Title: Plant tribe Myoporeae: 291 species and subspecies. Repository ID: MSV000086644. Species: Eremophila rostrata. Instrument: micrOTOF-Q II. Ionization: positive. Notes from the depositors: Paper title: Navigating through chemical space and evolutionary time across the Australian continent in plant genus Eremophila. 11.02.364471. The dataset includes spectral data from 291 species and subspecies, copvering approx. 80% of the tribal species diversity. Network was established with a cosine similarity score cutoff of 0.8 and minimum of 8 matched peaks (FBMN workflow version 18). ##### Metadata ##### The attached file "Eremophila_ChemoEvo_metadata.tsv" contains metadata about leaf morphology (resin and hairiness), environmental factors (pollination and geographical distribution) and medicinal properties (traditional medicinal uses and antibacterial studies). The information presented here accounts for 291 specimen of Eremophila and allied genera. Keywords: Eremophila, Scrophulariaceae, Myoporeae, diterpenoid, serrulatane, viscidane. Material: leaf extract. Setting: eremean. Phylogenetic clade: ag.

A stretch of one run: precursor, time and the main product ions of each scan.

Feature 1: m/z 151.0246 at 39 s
[66.0186, 30]
[68.0168, 6]
[68.9819, 100]
[69.9824, 16]
[70.9788, 10]
[82.0153, 21]
[82.0471, 2]
[83.0177, 3]
[86.9917, 29]
[87.9930, 4]
[96.9886, 13]
[97.0351, 3]
[100.0233, 9]
[105.0018, 3]
[110.0085, 57]
[111.0100, 4]
[112.0067, 3]
[128.0200, 31]
[130.0187, 4]

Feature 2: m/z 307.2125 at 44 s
[84.9583, 8]
[98.0972, 29]
[112.1095, 11]
[154.9679, 6]
[158.1199, 9]
[164.1491, 6]
[170.1237, 8]
[198.9401, 6]
[211.9146, 6]
[212.1319, 10]
[214.9163, 8]
[216.9643, 10]
[230.1377, 100]
[231.1397, 11]
[234.9622, 7]
[248.1519, 13]
[261.0377, 5]

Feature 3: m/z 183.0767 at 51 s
[61.0315, 7]
[69.0329, 100]
[70.0421, 5]
[71.0473, 14]
[71.0677, 6]
[73.0270, 6]
[81.0297, 5]
[83.0479, 32]
[85.0276, 20]
[87.0434, 6]
[91.0527, 15]
[95.0491, 6]
[99.0476, 12]
[103.0373, 4]
[119.0436, 7]
[136.0809, 4]

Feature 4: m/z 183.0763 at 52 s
[61.0254, 8]
[67.0528, 6]
[69.0337, 100]
[71.0478, 14]
[73.0303, 13]
[81.0304, 6]
[83.0515, 19]
[85.0293, 32]
[87.0438, 7]
[91.0552, 11]
[95.0474, 21]
[99.0469, 16]
[107.0487, 9]
[111.0426, 12]
[119.0558, 8]
[121.0627, 6]
[123.0449, 6]
[136.0780, 17]
[147.0623, 5]

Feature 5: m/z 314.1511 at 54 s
[70.0636, 3]
[77.0382, 3]
[86.0936, 5]
[91.0539, 2]
[97.0284, 5]
[103.0552, 3]
[107.0477, 2]
[121.0650, 100]
[122.0656, 7]
[129.0572, 4]
[132.1006, 3]
[138.0937, 2]
[157.0721, 3]
[158.0834, 13]
[176.0925, 5]
[196.1778, 2]
[225.1606, 2]
[278.1389, 12]
[279.1333, 2]
[296.1492, 18]
[297.1545, 2]

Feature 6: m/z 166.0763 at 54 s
[65.0472, 4]
[77.0373, 5]
[79.0540, 17]
[80.0498, 4]
[81.0320, 4]
[83.0512, 3]
[91.0540, 9]
[93.0715, 17]
[95.0496, 4]
[103.0537, 45]
[120.0810, 100]
[121.0836, 13]
[123.0338, 4]
[148.0481, 4]

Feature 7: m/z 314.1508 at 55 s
[86.0964, 5]
[97.0284, 6]
[103.0575, 4]
[121.0649, 100]
[122.0673, 10]
[129.0538, 3]
[132.1019, 3]
[150.0897, 2]
[158.0818, 10]
[176.0910, 4]
[196.1699, 3]
[278.1389, 15]
[296.1478, 15]
[297.1552, 4]

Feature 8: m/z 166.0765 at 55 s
[67.0602, 3]
[77.0388, 7]
[79.0553, 7]
[81.0316, 6]
[91.0508, 8]
[93.0687, 15]
[94.0361, 3]
[95.0178, 3]
[103.0544, 52]
[104.0568, 5]
[107.0501, 6]
[119.0502, 3]
[119.0809, 3]
[120.0808, 100]
[121.0842, 14]
[148.1121, 3]

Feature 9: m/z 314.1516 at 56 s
[93.0701, 4]
[97.0278, 6]
[103.0545, 4]
[121.0648, 100]
[122.0672, 11]
[126.0533, 2]
[129.0564, 3]
[150.0884, 5]
[158.0838, 7]
[158.1169, 2]
[172.0988, 2]
[176.0951, 4]
[178.0891, 2]
[196.1715, 3]
[278.1408, 15]
[279.1372, 3]
[296.1538, 17]
[297.1536, 3]

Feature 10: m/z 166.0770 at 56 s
[67.0587, 3]
[69.0739, 3]
[77.0387, 11]
[79.0516, 10]
[81.0341, 6]
[91.0541, 6]
[93.0715, 10]
[94.0900, 3]
[95.0461, 2]
[103.0538, 43]
[104.0573, 6]
[107.0532, 6]
[118.0646, 3]
[120.0800, 100]
[121.0811, 6]
[122.0474, 3]
[123.0421, 3]

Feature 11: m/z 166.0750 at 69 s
[79.0528, 16]
[83.0542, 6]
[91.0589, 7]
[93.0673, 11]
[103.0546, 45]
[105.0690, 5]
[106.0738, 5]
[120.0811, 100]
[121.0708, 8]
[133.0564, 6]

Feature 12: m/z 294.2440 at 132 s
[67.0534, 28]
[70.0637, 50]
[72.0450, 9]
[72.0793, 29]
[79.0557, 10]
[82.0729, 7]
[100.0749, 100]
[101.0833, 7]
[107.0818, 6]
[109.1031, 13]
[110.0962, 11]
[112.1087, 14]
[120.0842, 7]
[129.1353, 7]
[135.1062, 7]
[155.1180, 20]
[171.1454, 27]
[178.1594, 65]
[179.1581, 16]
[180.1728, 8]
[206.1564, 35]
[279.2283, 6]

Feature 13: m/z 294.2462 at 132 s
[67.0540, 29]
[70.0640, 63]
[72.0798, 21]
[79.0535, 8]
[81.0746, 11]
[100.0757, 100]
[108.0859, 5]
[109.0678, 7]
[109.1004, 17]
[110.0999, 17]
[112.1114, 7]
[113.0693, 8]
[136.1081, 8]
[149.0941, 5]
[152.1315, 6]
[155.1173, 32]
[171.1496, 8]
[178.1046, 6]
[178.1585, 96]
[178.2237, 6]
[179.1576, 12]
[206.1549, 10]

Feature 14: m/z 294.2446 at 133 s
[67.0526, 21]
[70.0661, 42]
[72.0442, 9]
[72.0815, 12]
[79.0592, 8]
[84.0774, 11]
[100.0754, 100]
[101.0752, 11]
[109.1009, 19]
[110.0978, 16]
[111.1004, 8]
[112.1107, 10]
[120.0750, 6]
[121.0679, 6]
[137.0762, 5]
[155.1165, 27]
[169.1326, 6]
[171.1501, 21]
[178.1594, 74]
[179.1621, 22]
[180.1702, 8]
[206.1560, 13]

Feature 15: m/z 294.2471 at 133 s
[67.0518, 9]
[68.0553, 4]
[70.0643, 30]
[72.0798, 27]
[81.0722, 5]
[84.0814, 11]
[93.0688, 5]
[98.0944, 7]
[100.0750, 87]
[101.0759, 9]
[109.1005, 8]
[110.0962, 12]
[120.0782, 7]
[136.1098, 5]
[155.1165, 15]
[169.1293, 8]
[171.1514, 19]
[178.1571, 100]
[179.1627, 9]
[206.1518, 15]
[207.1698, 6]
[277.2303, 5]

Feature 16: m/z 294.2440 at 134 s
[67.0541, 16]
[70.0628, 29]
[72.0413, 4]
[72.0807, 10]
[81.0676, 4]
[84.0812, 7]
[100.0758, 78]
[101.0785, 5]
[107.0863, 8]
[109.0949, 11]
[110.0961, 21]
[112.1125, 8]
[136.1084, 7]
[155.1164, 24]
[156.1094, 4]
[169.1298, 6]
[171.1487, 19]
[178.1591, 100]
[179.1664, 11]
[187.1192, 5]
[201.0988, 5]
[206.1534, 11]

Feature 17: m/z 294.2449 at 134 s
[67.0530, 20]
[70.0635, 30]
[72.0805, 37]
[81.0705, 8]
[84.0477, 6]
[84.0804, 10]
[91.0537, 5]
[100.0759, 96]
[101.0758, 7]
[107.0873, 12]
[109.1000, 12]
[110.0965, 22]
[111.0973, 6]
[113.0677, 5]
[121.0601, 7]
[155.1197, 21]
[169.1285, 6]
[171.1568, 14]
[178.1593, 100]
[179.1638, 14]
[206.1597, 19]
[277.2178, 5]

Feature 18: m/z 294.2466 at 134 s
[67.0550, 19]
[70.0641, 29]
[72.0807, 28]
[79.0597, 4]
[81.0719, 7]
[84.0800, 6]
[98.0950, 5]
[100.0749, 100]
[101.0781, 5]
[107.0863, 5]
[109.0985, 14]
[110.0949, 24]
[121.0645, 8]
[124.1204, 6]
[149.1197, 8]
[155.1159, 22]
[169.1354, 8]
[171.1493, 15]
[172.1478, 8]
[178.1592, 79]
[179.1608, 9]
[206.1512, 30]

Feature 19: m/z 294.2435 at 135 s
[67.0533, 29]
[70.0656, 45]
[71.0658, 7]
[72.0425, 10]
[72.0781, 9]
[81.0682, 7]
[100.0769, 72]
[101.0806, 9]
[109.1015, 12]
[110.0976, 12]
[120.0772, 4]
[121.0612, 4]
[121.0951, 4]
[136.1132, 5]
[150.1254, 4]
[155.1166, 19]
[171.1495, 12]
[172.1501, 4]
[178.1572, 100]
[179.1578, 7]
[180.1755, 4]
[206.1573, 17]

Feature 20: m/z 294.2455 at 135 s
[67.0521, 15]
[70.0652, 43]
[72.0443, 10]
[72.0794, 19]
[79.0534, 8]
[81.0682, 10]
[84.0795, 9]
[100.0754, 100]
[101.0772, 8]
[107.0821, 10]
[109.1029, 14]
[110.0957, 28]
[112.1120, 11]
[136.1087, 8]
[155.1174, 23]
[169.1324, 14]
[171.1469, 26]
[172.1500, 6]
[175.1167, 6]
[178.1583, 96]
[179.1650, 19]
[206.1519, 28]

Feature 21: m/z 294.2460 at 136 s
[67.0537, 28]
[70.0651, 40]
[72.0805, 25]
[73.0855, 4]
[79.0532, 9]
[81.0692, 12]
[84.0820, 5]
[100.0756, 100]
[101.0760, 10]
[109.1006, 16]
[110.0972, 18]
[112.0777, 4]
[112.1103, 7]
[122.0693, 5]
[136.1169, 6]
[155.1205, 17]
[171.1461, 21]
[178.1593, 85]
[179.1643, 10]
[206.1549, 17]
[277.2166, 6]
[278.2388, 4]

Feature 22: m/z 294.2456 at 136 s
[65.0350, 4]
[67.0551, 14]
[70.0647, 34]
[72.0809, 23]
[81.0677, 11]
[84.0803, 8]
[100.0759, 98]
[101.0770, 5]
[108.0815, 5]
[109.0989, 17]
[110.0957, 17]
[112.1157, 12]
[113.0715, 7]
[155.1191, 21]
[169.1463, 7]
[171.1489, 16]
[175.1273, 4]
[178.1567, 100]
[179.1575, 15]
[206.1557, 20]
[277.2180, 5]
[294.2495, 6]

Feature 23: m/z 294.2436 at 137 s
[67.0549, 16]
[70.0654, 36]
[72.0461, 5]
[72.0799, 21]
[81.0722, 11]
[84.0824, 7]
[100.0755, 82]
[101.0793, 5]
[107.0834, 7]
[109.1009, 20]
[110.0949, 26]
[112.1100, 5]
[119.0726, 5]
[136.1087, 4]
[155.1171, 19]
[169.1416, 5]
[171.1482, 27]
[178.1584, 100]
[179.1638, 11]
[183.1950, 5]
[206.1558, 16]
[277.2283, 7]

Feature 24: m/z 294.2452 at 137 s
[65.0396, 5]
[67.0532, 22]
[70.0644, 26]
[72.0458, 7]
[72.0812, 25]
[81.0694, 5]
[84.0792, 6]
[98.0967, 9]
[100.0750, 100]
[101.0768, 5]
[109.1028, 12]
[110.0950, 31]
[112.1127, 8]
[155.1171, 25]
[156.1182, 5]
[169.1371, 5]
[171.1510, 20]
[172.1444, 6]
[178.1585, 87]
[179.1646, 11]
[206.1529, 31]
[277.2232, 6]

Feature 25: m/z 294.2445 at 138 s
[67.0549, 19]
[70.0639, 45]
[72.0794, 18]
[81.0711, 10]
[84.0832, 7]
[98.1039, 5]
[100.0748, 100]
[101.0778, 6]
[109.0985, 9]
[110.0982, 18]
[112.1118, 5]
[120.0797, 4]
[129.1380, 4]
[155.1174, 13]
[156.1205, 4]
[169.1347, 9]
[171.1488, 20]
[172.1559, 5]
[178.1589, 93]
[179.1647, 9]
[206.1531, 18]
[235.2325, 4]

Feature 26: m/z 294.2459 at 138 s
[67.0545, 23]
[70.0645, 17]
[72.0813, 22]
[79.0540, 6]
[81.0728, 7]
[93.0658, 5]
[98.0936, 6]
[100.0747, 99]
[101.0764, 6]
[101.1006, 5]
[109.1004, 14]
[110.0943, 30]
[112.1139, 11]
[136.1087, 5]
[136.1747, 5]
[155.1187, 23]
[169.1314, 11]
[171.1501, 17]
[178.1589, 100]
[179.1612, 10]
[206.1512, 13]
[277.2309, 5]

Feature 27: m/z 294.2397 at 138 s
[67.0538, 18]
[70.0639, 34]
[72.0433, 7]
[72.0807, 12]
[79.0520, 6]
[81.0693, 11]
[84.0807, 7]
[93.0670, 4]
[100.0761, 100]
[101.0754, 10]
[109.1023, 8]
[110.0972, 17]
[112.1118, 4]
[120.0790, 9]
[155.1187, 16]
[169.1294, 6]
[171.1502, 12]
[172.1546, 5]
[178.1585, 76]
[179.1613, 15]
[179.2086, 7]
[206.1524, 24]

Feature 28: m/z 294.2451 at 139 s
[67.0556, 16]
[70.0642, 33]
[72.0816, 16]
[79.0520, 7]
[81.0696, 12]
[93.0692, 6]
[94.0736, 5]
[100.0753, 100]
[101.0771, 8]
[109.1027, 14]
[110.0948, 19]
[112.1143, 7]
[113.0708, 4]
[136.1111, 7]
[155.1175, 26]
[169.1390, 8]
[171.1528, 6]
[172.1487, 5]
[178.1598, 89]
[179.1644, 18]
[180.1707, 6]
[206.1532, 12]

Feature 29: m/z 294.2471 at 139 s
[67.0532, 15]
[70.0649, 42]
[72.0800, 20]
[79.0530, 9]
[81.0704, 16]
[100.0757, 100]
[105.0718, 6]
[107.0814, 6]
[109.0999, 11]
[110.0987, 13]
[111.1012, 5]
[112.1179, 7]
[120.0838, 5]
[138.0882, 5]
[155.1210, 20]
[156.1218, 6]
[169.1268, 7]
[171.1468, 26]
[178.1597, 100]
[179.1635, 13]
[206.1511, 24]
[277.2245, 6]

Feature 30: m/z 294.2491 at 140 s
[67.0535, 19]
[70.0663, 20]
[72.0802, 22]
[79.0549, 6]
[81.0694, 15]
[84.0829, 5]
[95.0935, 6]
[98.0969, 4]
[100.0755, 100]
[101.0830, 7]
[107.0822, 4]
[109.1010, 16]
[110.0960, 19]
[112.1111, 5]
[136.0791, 4]
[136.1147, 6]
[155.1192, 18]
[171.1457, 21]
[178.1582, 77]
[179.1599, 9]
[206.1501, 28]
[207.1624, 4]
